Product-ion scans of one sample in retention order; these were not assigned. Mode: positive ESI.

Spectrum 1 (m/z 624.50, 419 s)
206.9848, int 8
221.0858, int 17
281.0562, int 16
295.1057, int 11
296.0728, int 8
341.0297, int 8
355.0694, int 78
356.0774, int 21
357.0699, int 16
371.1105, int 13
417.0401, int 8
604.1419, int 11
610.1880, int 100
611.1859, int 65
612.1808, int 65
612.3335, int 11
613.1830, int 26
614.1929, int 13
618.1391, int 10
619.3533, int 23
620.3557, int 9
622.3599, int 10

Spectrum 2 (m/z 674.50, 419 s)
206.9839, int 25
221.0882, int 38
341.0234, int 68
355.0758, int 49
356.0686, int 25
429.0890, int 64
431.0873, int 32
614.7777, int 36
652.8075, int 63
653.3034, int 87
653.8144, int 31
654.3212, int 100
654.3862, int 26
654.8251, int 45
655.3170, int 47
656.3409, int 24
658.2791, int 26
662.3943, int 37
666.6447, int 42
668.3225, int 34
669.3181, int 37
672.3523, int 37

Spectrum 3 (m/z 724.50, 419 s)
112.8938, int 15
206.9859, int 21
284.0761, int 15
320.7129, int 10
561.2980, int 11
706.3881, int 29
707.3474, int 28
708.5982, int 18
715.3011, int 22
715.4292, int 80
715.9295, int 100
716.4229, int 83
716.9229, int 27
718.3983, int 53
719.3487, int 15
721.0200, int 13

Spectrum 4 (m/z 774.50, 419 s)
281.0522, int 23
284.0800, int 21
735.9588, int 25
755.4210, int 30
756.4063, int 26
757.3698, int 29
758.2332, int 65
758.3065, int 31
759.2226, int 65
760.2274, int 39
761.2491, int 40
761.4078, int 62
762.2278, int 21
762.4306, int 22
763.6555, int 21
764.3503, int 21
765.0259, int 24
765.9448, int 39
766.4719, int 100
766.9733, int 36
770.8569, int 24
771.3432, int 18

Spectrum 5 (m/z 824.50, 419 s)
284.0764, int 65
703.7230, int 33
734.3974, int 45
774.3701, int 51
804.4342, int 38
806.3942, int 85
807.3471, int 47
808.3648, int 56
809.3597, int 100
809.3941, int 47
811.3832, int 53
812.4109, int 53
812.7357, int 53
813.3600, int 44
815.4218, int 56
816.2837, int 35
817.3890, int 47
819.4298, int 45
820.1212, int 47
820.4668, int 47
821.0840, int 47
822.3407, int 53

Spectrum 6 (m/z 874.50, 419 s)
206.9836, int 52
734.9153, int 56
840.0372, int 89
842.3473, int 50
853.4335, int 50
858.9562, int 100
859.7531, int 80
861.3603, int 60
861.5927, int 60
861.9492, int 80
862.8823, int 76
863.4193, int 90
864.4337, int 70
865.4562, int 71
866.3983, int 96
866.8360, int 76
868.4541, int 55
868.9698, int 61
869.6490, int 76
870.4363, int 91
872.4401, int 61
872.9087, int 76

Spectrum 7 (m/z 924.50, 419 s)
112.8974, int 21
284.0821, int 19
586.5006, int 16
788.3917, int 18
901.4180, int 52
903.4670, int 15
903.7685, int 20
906.2750, int 25
906.4327, int 15
907.2701, int 20
908.2828, int 20
908.3934, int 25
912.9321, int 15
914.3578, int 30
917.3281, int 20
917.5328, int 100
918.5643, int 60
919.4379, int 30
919.7762, int 35
920.4573, int 15
922.0366, int 20
922.4250, int 40

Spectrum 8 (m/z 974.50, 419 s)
826.3571, int 56
940.4317, int 33
950.7671, int 33
951.7340, int 33
951.7756, int 46
951.9481, int 40
953.9810, int 100
954.4305, int 40
957.9481, int 27
958.5688, int 27
960.4673, int 40
961.5530, int 33
962.9585, int 40
963.4720, int 50
965.0419, int 67
966.1609, int 53
966.2444, int 27
968.8712, int 51
969.3988, int 27
971.0087, int 27
971.5897, int 27
972.4262, int 33

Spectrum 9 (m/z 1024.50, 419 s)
206.9788, int 42
1003.6223, int 40
1006.5052, int 48
1008.9891, int 32
1009.7468, int 48
1010.3442, int 32
1010.9243, int 64
1011.5656, int 100
1013.5788, int 32
1014.1453, int 56
1014.8021, int 32
1015.4724, int 44
1015.7330, int 48
1015.9901, int 32
1017.3229, int 32
1018.1448, int 64
1018.5935, int 32
1019.1525, int 32
1019.7838, int 32
1020.4964, int 56
1021.4169, int 60
1022.3057, int 48

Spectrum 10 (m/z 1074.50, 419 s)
284.0917, int 19
322.0462, int 20
1051.4955, int 18
1052.6772, int 18
1054.5271, int 32
1054.8777, int 18
1056.3878, int 28
1057.4354, int 21
1057.5171, int 37
1058.4767, int 18
1059.0414, int 28
1059.5428, int 18
1062.4501, int 18
1063.4521, int 49
1064.5063, int 100
1065.4534, int 23
1065.5376, int 35
1066.5159, int 32
1067.5195, int 18
1071.2001, int 14
1072.0138, int 28
1072.9294, int 14

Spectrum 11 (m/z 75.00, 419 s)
52.9997, int 4
53.0355, int 4
55.0526, int 10
56.0470, int 3
58.0354, int 4
59.0483, int 100
60.0471, int 9
61.0369, int 13
69.0445, int 17
72.0778, int 4

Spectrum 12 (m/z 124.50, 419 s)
55.0545, int 5
58.0658, int 59
59.0503, int 30
59.0727, int 24
60.0522, int 4
61.0286, int 6
65.0389, int 12
70.0664, int 8
72.0822, int 10
77.0385, int 7
79.0542, int 9
80.0495, int 6
81.0671, int 5
91.0558, int 6
103.0515, int 4
104.1079, int 6
107.0705, int 4
109.0114, int 7
114.0934, int 20
118.0879, int 100
119.0933, int 7
121.0299, int 8

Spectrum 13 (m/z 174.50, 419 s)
51.0233, int 28
65.0396, int 27
70.0656, int 33
84.0808, int 29
86.9997, int 75
101.0155, int 100
103.0129, int 33
105.0694, int 25
115.0569, int 36
118.0804, int 34
128.0267, int 58
129.0322, int 25
130.0255, int 30
130.0863, int 39
135.0435, int 69
149.0237, int 85
156.0219, int 91
157.0266, int 99
157.0911, int 41
158.0201, int 43
162.1145, int 70
163.0400, int 38

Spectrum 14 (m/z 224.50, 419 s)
59.0599, int 21
115.0541, int 14
117.0629, int 15
118.0651, int 46
128.0498, int 11
130.0651, int 25
132.0794, int 10
142.0661, int 15
143.0724, int 14
144.0804, int 23
146.0596, int 70
147.0619, int 11
149.0231, int 8
156.0806, int 11
159.0894, int 17
170.0596, int 36
184.0757, int 11
188.0701, int 100
189.0727, int 17
202.0865, int 10
203.0549, int 10
205.1607, int 9

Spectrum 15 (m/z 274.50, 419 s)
59.0613, int 2
104.1079, int 7
120.0819, int 2
121.0278, int 4
124.9998, int 3
149.0233, int 100
150.0257, int 11
161.0952, int 2
166.0826, int 2
201.0488, int 2
205.0818, int 8
250.0968, int 5
251.0876, int 3
258.1111, int 10
259.2075, int 2
268.1031, int 10

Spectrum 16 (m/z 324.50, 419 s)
59.0600, int 14
89.0610, int 57
133.0866, int 100
177.1125, int 46
188.0694, int 17
197.9322, int 16
221.1413, int 14
239.1510, int 21
246.1252, int 70
247.1311, int 12
268.1092, int 10
269.1393, int 14
283.1761, int 27
297.1615, int 14
301.1421, int 16
302.1601, int 14
305.1555, int 15
307.1228, int 12
309.1991, int 16
311.1323, int 13
319.1363, int 16
321.1309, int 25

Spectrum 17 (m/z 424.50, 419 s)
112.8937, int 18
133.0861, int 17
149.0252, int 17
175.1196, int 16
206.9801, int 17
207.0330, int 26
221.0850, int 30
225.0573, int 30
246.1199, int 17
290.0873, int 26
295.1048, int 30
306.0607, int 19
341.0226, int 30
385.1620, int 18
401.2415, int 100
402.2431, int 32
404.2504, int 17
405.1605, int 23
412.2376, int 19
417.0950, int 24
418.2664, int 21
419.2684, int 21

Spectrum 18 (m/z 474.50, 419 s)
147.0655, int 22
206.9816, int 12
207.0309, int 34
221.0858, int 29
246.1202, int 21
281.0513, int 18
295.1068, int 21
324.9832, int 11
341.0180, int 100
342.0172, int 32
343.0154, int 23
369.1223, int 43
370.1215, int 13
429.0848, int 66
430.0921, int 39
431.0863, int 26
445.1183, int 81
446.1153, int 58
447.1143, int 20
448.1227, int 14
459.1737, int 28
464.1481, int 20

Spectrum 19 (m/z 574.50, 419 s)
112.8940, int 44
114.8933, int 56
191.0104, int 53
206.9835, int 44
207.0343, int 33
221.0859, int 32
222.0891, int 32
247.1489, int 43
268.1117, int 52
284.0769, int 31
290.0949, int 52
295.1028, int 47
306.0615, int 43
320.7257, int 33
355.0771, int 34
475.0004, int 40
551.2260, int 71
553.2272, int 50
555.2642, int 32
556.2240, int 100
565.1858, int 36
565.2798, int 65

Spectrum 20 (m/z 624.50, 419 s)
221.0848, int 22
222.0803, int 7
223.0834, int 7
266.9980, int 11
271.0592, int 11
281.0508, int 12
326.9702, int 7
355.0677, int 100
356.0692, int 30
357.0686, int 15
359.0587, int 7
371.1065, int 13
400.9800, int 11
433.1202, int 7
610.1800, int 79
611.1851, int 34
612.1852, int 27
613.1682, int 10
613.2189, int 7
614.1677, int 11
619.3530, int 22
620.3629, int 8

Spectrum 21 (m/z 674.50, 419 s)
129.0999, int 25
206.9798, int 36
207.0328, int 25
221.0814, int 28
306.0607, int 29
341.0128, int 54
355.0746, int 60
357.0582, int 30
429.0919, int 46
430.0883, int 27
432.0792, int 24
652.7927, int 29
653.3029, int 61
653.8112, int 27
654.3250, int 100
654.8204, int 77
655.3193, int 52
662.3871, int 34
664.3148, int 34
665.3125, int 34
669.3107, int 32
670.3963, int 50

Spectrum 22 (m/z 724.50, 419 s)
112.8967, int 15
206.9810, int 31
219.0271, int 12
284.0721, int 14
495.0818, int 12
684.6030, int 11
703.2610, int 23
705.2415, int 14
705.3765, int 21
706.3802, int 17
707.3861, int 22
710.9384, int 11
712.0458, int 14
712.3059, int 23
713.3390, int 17
715.4298, int 100
715.9250, int 51
716.3860, int 17
716.4371, int 40
716.8926, int 11
717.3594, int 25
719.3714, int 17

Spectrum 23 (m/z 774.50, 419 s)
112.8944, int 26
206.9845, int 32
341.0217, int 29
355.0708, int 27
734.4374, int 42
735.9813, int 28
745.4122, int 36
747.3876, int 29
752.3734, int 38
754.9119, int 49
758.1473, int 27
758.2231, int 74
759.2447, int 80
759.4495, int 31
760.2302, int 76
761.2288, int 33
761.3976, int 44
765.3593, int 29
765.9666, int 60
766.4366, int 100
766.9600, int 45
767.4300, int 29

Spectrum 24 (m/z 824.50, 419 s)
284.0830, int 39
745.3991, int 66
785.4285, int 43
795.9118, int 31
803.7037, int 81
804.0120, int 47
805.7829, int 43
807.1024, int 81
807.3823, int 44
810.4111, int 69
811.0831, int 44
812.3956, int 41
813.0901, int 97
813.3163, int 41
813.3871, int 91
813.7559, int 56
815.3714, int 100
816.6993, int 31
817.4461, int 31
818.4465, int 28
819.4009, int 41
819.9069, int 47

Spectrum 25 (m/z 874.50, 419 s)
112.8982, int 29
284.0789, int 38
852.0038, int 31
853.0672, int 41
854.8409, int 41
858.3395, int 95
859.3929, int 55
862.8657, int 34
864.6552, int 41
865.4421, int 79
865.9382, int 27
866.3957, int 100
867.1105, int 27
867.4598, int 27
867.9008, int 27
868.4238, int 31
869.7573, int 27
869.8544, int 31
870.2964, int 27
871.2156, int 34
871.2489, int 27
872.0995, int 27

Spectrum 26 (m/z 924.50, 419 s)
900.4643, int 46
904.4799, int 79
905.4722, int 35
905.9604, int 29
906.4536, int 29
907.2701, int 76
907.4658, int 29
907.7617, int 29
908.2512, int 76
910.4547, int 41
911.7610, int 29
914.4133, int 29
916.5070, int 29
917.5328, int 86
918.0810, int 29
918.1201, int 94
918.3806, int 41
918.5164, int 74
919.9133, int 53
920.4188, int 41
921.9704, int 36
922.3812, int 100

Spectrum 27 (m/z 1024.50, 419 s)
206.9878, int 51
999.4614, int 60
1003.6004, int 60
1004.4062, int 60
1004.9648, int 100
1005.5161, int 60
1006.4697, int 65
1008.4284, int 80
1009.4700, int 80
1010.9189, int 90
1011.4982, int 80
1012.6348, int 90
1012.9269, int 60
1014.4473, int 61
1016.4783, int 80
1017.9266, int 50
1019.8333, int 50
1020.4188, int 60
1021.0319, int 46
1021.3267, int 40
1022.2188, int 41
1022.4787, int 91

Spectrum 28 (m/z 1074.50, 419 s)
206.9832, int 35
975.3878, int 26
1036.3198, int 27
1050.2869, int 27
1052.8279, int 92
1053.8276, int 88
1054.2153, int 54
1056.4286, int 51
1056.5295, int 34
1059.7451, int 34
1060.1176, int 41
1061.5308, int 55
1062.3728, int 41
1062.9603, int 41
1064.2866, int 27
1064.4807, int 100
1064.6699, int 27
1065.5447, int 52
1066.7424, int 27
1069.4768, int 27
1071.5129, int 31
1071.9166, int 34

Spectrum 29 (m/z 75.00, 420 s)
51.0229, int 3
53.0024, int 17
53.0381, int 5
54.0006, int 3
58.0355, int 5
58.9961, int 3
59.0506, int 100
60.0460, int 10
60.0819, int 4
61.0291, int 5
65.0403, int 5
67.9886, int 2
69.0455, int 10
70.0671, int 6

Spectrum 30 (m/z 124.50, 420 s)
55.0542, int 5
56.0512, int 6
58.0658, int 69
59.0498, int 25
59.0731, int 14
60.0451, int 5
60.0806, int 4
65.0397, int 16
70.0660, int 7
72.0809, int 7
73.0648, int 4
77.0395, int 6
79.0536, int 8
86.0963, int 6
91.0546, int 9
103.0521, int 6
109.0107, int 5
114.0920, int 19
115.0590, int 6
118.0881, int 100
119.0918, int 8
121.0282, int 13

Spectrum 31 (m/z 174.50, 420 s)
65.0373, int 33
84.0802, int 50
86.9982, int 64
93.0632, int 36
101.0154, int 78
115.0532, int 34
119.0863, int 33
120.0806, int 40
121.0279, int 32
128.0244, int 57
130.0813, int 47
133.0650, int 37
135.0451, int 37
143.1170, int 34
146.0600, int 42
149.0232, int 84
156.0221, int 100
157.0287, int 76
158.0191, int 38
162.1119, int 70
163.0423, int 50
170.0904, int 36

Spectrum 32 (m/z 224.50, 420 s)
59.0592, int 19
115.0545, int 15
117.0631, int 10
118.0653, int 44
128.0500, int 18
130.0651, int 29
132.0811, int 8
142.0643, int 17
143.0722, int 16
144.0806, int 24
146.0602, int 71
147.0629, int 11
149.0240, int 8
156.0810, int 28
159.0918, int 14
170.0607, int 41
184.0769, int 29
185.0809, int 7
188.0711, int 100
189.0746, int 16
202.0880, int 17
205.1612, int 7

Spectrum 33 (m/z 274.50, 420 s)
57.0704, int 2
104.1077, int 6
121.0307, int 4
125.0008, int 4
149.0248, int 100
150.0274, int 9
166.0827, int 2
182.0539, int 2
201.0464, int 2
205.0868, int 7
250.0987, int 6
251.0892, int 5
258.1145, int 11
268.1066, int 9

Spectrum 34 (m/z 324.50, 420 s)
89.0606, int 66
111.1187, int 17
133.0876, int 100
146.0578, int 16
149.0266, int 18
175.0376, int 17
177.1145, int 57
188.0735, int 41
197.9289, int 30
215.0248, int 18
239.1548, int 18
246.1261, int 96
247.1273, int 22
265.0434, int 21
283.1774, int 52
301.1453, int 40
305.1550, int 16
306.0668, int 22
309.1973, int 16
310.1838, int 27
319.1347, int 21
321.1286, int 46

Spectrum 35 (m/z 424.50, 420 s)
73.0469, int 31
89.0584, int 33
112.8960, int 58
114.8928, int 31
121.1039, int 30
133.0819, int 32
147.0628, int 74
149.0239, int 58
167.0733, int 54
195.1252, int 29
207.0308, int 80
209.0229, int 30
209.0842, int 28
221.0832, int 76
235.0873, int 34
246.1195, int 39
268.1031, int 36
281.0442, int 37
290.0921, int 31
306.0709, int 34
401.2377, int 100
402.2358, int 33

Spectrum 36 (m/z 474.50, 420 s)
147.0633, int 27
207.0344, int 21
221.0863, int 37
246.1249, int 34
281.0533, int 21
295.1062, int 43
296.1104, int 18
341.0202, int 83
342.0224, int 26
343.0179, int 28
369.1176, int 44
370.1174, int 14
429.0915, int 90
430.0872, int 55
431.0885, int 31
445.1158, int 100
446.1206, int 40
447.1210, int 46
449.1235, int 14
459.1686, int 16
461.1751, int 14
462.1499, int 14

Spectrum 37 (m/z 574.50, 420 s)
112.8972, int 48
147.0641, int 57
212.8405, int 31
221.0827, int 67
222.0871, int 74
223.0776, int 56
245.1331, int 29
281.0187, int 39
282.0613, int 31
311.2054, int 74
315.2091, int 42
442.1411, int 39
458.2447, int 50
551.2264, int 55
553.2176, int 44
554.2278, int 55
555.0493, int 33
555.2323, int 55
558.3146, int 33
562.2624, int 44
564.2867, int 100
572.1504, int 85

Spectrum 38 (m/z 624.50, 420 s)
112.8943, int 7
221.0842, int 21
267.0024, int 8
271.0600, int 9
281.0483, int 16
355.0682, int 100
356.0691, int 30
357.0638, int 15
358.0639, int 7
371.1168, int 9
400.9797, int 8
401.9834, int 8
610.1862, int 71
611.1852, int 30
611.2999, int 14
612.1862, int 30
612.2990, int 8
613.1759, int 8
615.3323, int 9
619.3412, int 8
619.3710, int 9
620.3534, int 19

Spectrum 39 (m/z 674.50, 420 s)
112.8959, int 15
284.0813, int 22
341.0220, int 47
355.0685, int 63
429.0939, int 81
430.0880, int 16
431.0766, int 18
510.2605, int 45
615.2798, int 14
653.3051, int 22
654.3235, int 100
654.8553, int 41
655.3262, int 15
663.0491, int 28
664.3079, int 15
664.6974, int 22
666.3331, int 15
667.2767, int 54
668.3396, int 15
671.6892, int 22
672.2831, int 15
672.6473, int 15

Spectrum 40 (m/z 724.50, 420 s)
206.9803, int 23
284.0742, int 17
432.1131, int 18
701.8444, int 19
704.3270, int 34
706.3448, int 19
706.9005, int 27
707.3885, int 51
711.2927, int 19
712.6895, int 25
713.0263, int 30
713.3625, int 23
715.4320, int 100
715.9201, int 62
716.4276, int 61
717.4132, int 23
718.3533, int 19
718.7055, int 25

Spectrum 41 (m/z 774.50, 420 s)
281.0504, int 41
284.0779, int 42
737.9229, int 26
752.3199, int 35
753.3805, int 23
754.3774, int 30
754.9217, int 42
755.3894, int 27
755.7038, int 26
756.8339, int 40
757.6967, int 30
758.2310, int 100
759.2173, int 50
759.9146, int 28
761.2408, int 35
761.4184, int 62
764.3633, int 28
765.9500, int 86
766.4561, int 86
766.9423, int 32
768.3852, int 30
769.3488, int 39

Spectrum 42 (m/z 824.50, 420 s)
726.4265, int 44
726.9062, int 44
796.4341, int 35
802.6667, int 70
805.3735, int 53
806.4167, int 73
807.3789, int 100
808.1127, int 26
808.3857, int 29
810.3597, int 88
812.7287, int 68
813.0720, int 59
813.3237, int 29
813.3851, int 32
814.9128, int 36
815.4168, int 29
817.4028, int 35
818.2178, int 29
818.7834, int 44
819.4319, int 53
820.4115, int 27
821.0925, int 29

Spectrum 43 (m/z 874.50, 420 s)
112.8971, int 28
114.8936, int 27
756.8961, int 26
778.3250, int 42
836.3333, int 27
851.3470, int 28
855.0799, int 33
855.4607, int 33
856.4467, int 33
857.7463, int 38
858.3558, int 25
859.4083, int 33
861.3948, int 61
862.3968, int 66
863.9366, int 50
865.4565, int 100
866.4372, int 44
867.0276, int 55
867.8594, int 22
868.7500, int 22
869.4827, int 39
872.7648, int 22

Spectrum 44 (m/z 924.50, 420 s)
799.4220, int 24
903.1575, int 26
905.4312, int 47
906.2312, int 21
907.4066, int 26
908.2457, int 49
908.4296, int 57
909.2398, int 29
909.3815, int 47
910.2470, int 47
912.9238, int 26
915.5242, int 26
916.4552, int 92
917.5255, int 100
918.5336, int 68
919.6823, int 21
920.9247, int 37
921.0508, int 21
921.3962, int 47
921.9980, int 21
922.4210, int 31
922.8001, int 73

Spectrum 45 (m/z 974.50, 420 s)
951.8098, int 37
952.1874, int 33
952.4838, int 58
955.8998, int 54
958.4467, int 33
958.9539, int 58
959.4320, int 100
959.5225, int 33
961.4794, int 79
961.8029, int 91
962.4794, int 33
964.7527, int 33
965.3406, int 41
966.3939, int 33
967.5356, int 33
967.5708, int 42
968.3793, int 33
968.4816, int 33
969.9708, int 63
970.5514, int 33
971.5165, int 33
972.4561, int 67

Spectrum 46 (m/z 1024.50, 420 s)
1001.1455, int 34
1001.4712, int 51
1002.1941, int 62
1002.4091, int 31
1003.4996, int 89
1004.2042, int 34
1004.4907, int 62
1006.4891, int 31
1006.9763, int 34
1008.0289, int 62
1009.5277, int 69
1010.7755, int 34
1011.1212, int 55
1013.9792, int 41
1015.0914, int 52
1015.8103, int 28
1016.0300, int 41
1016.5293, int 100
1017.0379, int 55
1017.4547, int 28
1018.5397, int 34
1022.1271, int 28

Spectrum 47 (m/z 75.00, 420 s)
53.0026, int 14
53.0364, int 4
55.0544, int 3
56.0493, int 3
57.0340, int 3
58.0389, int 3
58.0648, int 6
59.0493, int 100
60.0457, int 9
60.0796, int 3
60.9886, int 5
61.0267, int 3
61.0374, int 15
65.0390, int 3
69.0426, int 13
70.0636, int 2
71.0588, int 3
72.0442, int 2
72.0787, int 7

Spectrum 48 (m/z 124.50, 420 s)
53.0380, int 7
55.0539, int 6
56.0497, int 5
57.0647, int 7
58.0649, int 100
59.0498, int 14
59.0719, int 34
61.0331, int 5
65.0376, int 24
67.0524, int 7
69.0680, int 8
70.0639, int 8
77.0384, int 8
79.0548, int 5
80.0508, int 5
84.0799, int 4
84.9586, int 9
91.0546, int 7
104.1079, int 9
114.0900, int 17
118.0849, int 96
121.0304, int 11

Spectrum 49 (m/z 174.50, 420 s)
70.0645, int 38
84.0804, int 48
86.9985, int 63
101.0141, int 73
103.0109, int 34
115.0550, int 37
117.0669, int 34
128.0274, int 35
128.0491, int 53
130.0834, int 49
133.0663, int 40
135.0431, int 70
135.0983, int 38
143.1130, int 33
149.0217, int 69
156.0189, int 61
156.0817, int 37
157.0265, int 93
159.0804, int 37
162.1125, int 100
170.0933, int 34
171.1061, int 31

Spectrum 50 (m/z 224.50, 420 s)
59.0609, int 25
115.0543, int 17
117.0655, int 13
118.0661, int 46
119.0701, int 10
128.0504, int 34
130.0657, int 34
132.0815, int 11
142.0656, int 14
143.0728, int 19
144.0803, int 29
146.0606, int 84
147.0627, int 15
156.0818, int 62
157.0840, int 12
159.0918, int 17
170.0609, int 46
184.0770, int 55
185.0784, int 12
188.0716, int 100
189.0746, int 17
202.0859, int 29

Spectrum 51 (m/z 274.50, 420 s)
57.0690, int 3
59.0613, int 3
104.1076, int 9
121.0296, int 5
124.9983, int 4
147.0751, int 3
149.0242, int 100
150.0274, int 12
166.0821, int 2
177.1144, int 2
205.0854, int 8
221.0165, int 3
236.9920, int 3
250.0938, int 8
251.0826, int 5
258.1093, int 17
259.1123, int 3
267.1417, int 2
267.2178, int 3
268.1075, int 14
269.1158, int 4
270.2825, int 3

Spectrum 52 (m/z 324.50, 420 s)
59.0613, int 19
89.0590, int 73
111.1174, int 15
112.8945, int 22
133.0847, int 100
175.0329, int 16
175.1019, int 19
177.1112, int 46
188.0688, int 15
191.0126, int 19
199.1677, int 20
221.1362, int 18
239.1438, int 18
246.1224, int 65
247.1276, int 19
283.1788, int 38
305.1480, int 34
306.0698, int 30
315.1354, int 17
319.0897, int 22
321.1328, int 21
322.0337, int 18

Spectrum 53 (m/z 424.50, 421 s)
133.0893, int 37
149.0276, int 26
175.1183, int 44
185.1178, int 31
207.0341, int 25
221.0851, int 55
227.0844, int 26
268.1066, int 37
281.0478, int 41
284.0814, int 28
290.0997, int 52
295.1042, int 63
341.0157, int 47
385.1530, int 26
401.2339, int 100
403.2366, int 26
405.1514, int 37
415.0990, int 42
418.2657, int 50
419.2670, int 35
420.2420, int 28
421.1044, int 48

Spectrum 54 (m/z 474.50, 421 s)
73.0456, int 25
147.0620, int 32
207.0312, int 31
221.0837, int 33
246.1214, int 41
247.1291, int 28
281.0481, int 41
282.0452, int 21
295.1014, int 21
341.0175, int 96
342.0155, int 32
343.0103, int 32
369.1205, int 46
370.1236, int 23
429.0898, int 60
430.0928, int 29
431.0895, int 23
445.1201, int 100
446.1276, int 41
447.1195, int 38
459.1715, int 36
459.2701, int 23

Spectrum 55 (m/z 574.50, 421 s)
112.8940, int 85
114.8937, int 36
147.0655, int 41
212.8456, int 46
221.0880, int 36
222.0913, int 44
223.0805, int 47
226.1342, int 42
230.1271, int 28
244.1274, int 32
251.1054, int 64
306.0620, int 55
369.1369, int 35
371.1093, int 43
422.9939, int 30
468.1529, int 32
551.1999, int 34
551.7551, int 35
552.2085, int 100
555.2422, int 78
560.0544, int 35
571.2860, int 61

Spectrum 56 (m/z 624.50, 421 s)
112.8969, int 5
221.0871, int 14
266.9969, int 7
271.0557, int 9
281.0547, int 6
355.0690, int 52
356.0685, int 17
357.0687, int 15
443.1263, int 5
608.2974, int 5
608.8243, int 8
610.1779, int 100
611.1840, int 38
612.1802, int 43
613.1731, int 32
614.1763, int 9
615.3298, int 15
616.1598, int 6
616.2891, int 5
619.3477, int 19
620.3524, int 16
621.3267, int 5

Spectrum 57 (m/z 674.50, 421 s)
207.0294, int 33
221.0865, int 35
284.0848, int 50
306.0584, int 26
341.0233, int 51
343.0290, int 33
355.0723, int 40
428.2088, int 42
429.0964, int 100
430.0782, int 51
431.0882, int 36
432.2113, int 54
532.2877, int 26
652.8042, int 65
653.1476, int 25
653.2946, int 29
654.3351, int 59
654.8306, int 52
655.3137, int 50
658.3085, int 34
665.3013, int 76
666.3185, int 42

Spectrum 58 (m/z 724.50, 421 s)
114.8961, int 12
322.0462, int 14
698.3906, int 37
702.3907, int 25
705.3168, int 31
706.4033, int 40
707.3901, int 31
712.2991, int 19
714.8677, int 22
715.4271, int 81
715.9398, int 100
716.4204, int 56
716.9384, int 31
717.4451, int 15
718.3533, int 22
719.0574, int 16

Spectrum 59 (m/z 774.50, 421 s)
750.4952, int 29
753.3705, int 29
754.9098, int 25
755.4150, int 24
756.4000, int 40
757.4047, int 27
757.9185, int 36
758.2289, int 72
758.3677, int 24
759.2386, int 100
759.4020, int 42
759.7116, int 32
759.9111, int 51
760.2289, int 78
761.4080, int 27
764.3897, int 33
764.8994, int 27
765.6367, int 29
765.9454, int 100
766.4490, int 95
766.9615, int 38
771.3632, int 36

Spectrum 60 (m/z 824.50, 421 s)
746.3883, int 48
757.3624, int 48
787.9718, int 38
800.3893, int 38
800.5244, int 41
802.1475, int 49
802.7315, int 49
806.4091, int 39
806.7469, int 44
807.3467, int 75
808.3887, int 61
809.3431, int 39
812.3955, int 100
812.7367, int 100
813.3481, int 53
814.4142, int 53
815.1789, int 33
817.1047, int 33
817.4249, int 61
819.0872, int 61
821.4214, int 42
822.0774, int 33

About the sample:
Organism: Homo sapiens
Mass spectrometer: TripleTOF 5600+
Method: SWATH positive mode
Clinical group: NASH without carcinoma
Material: serum
Dataset: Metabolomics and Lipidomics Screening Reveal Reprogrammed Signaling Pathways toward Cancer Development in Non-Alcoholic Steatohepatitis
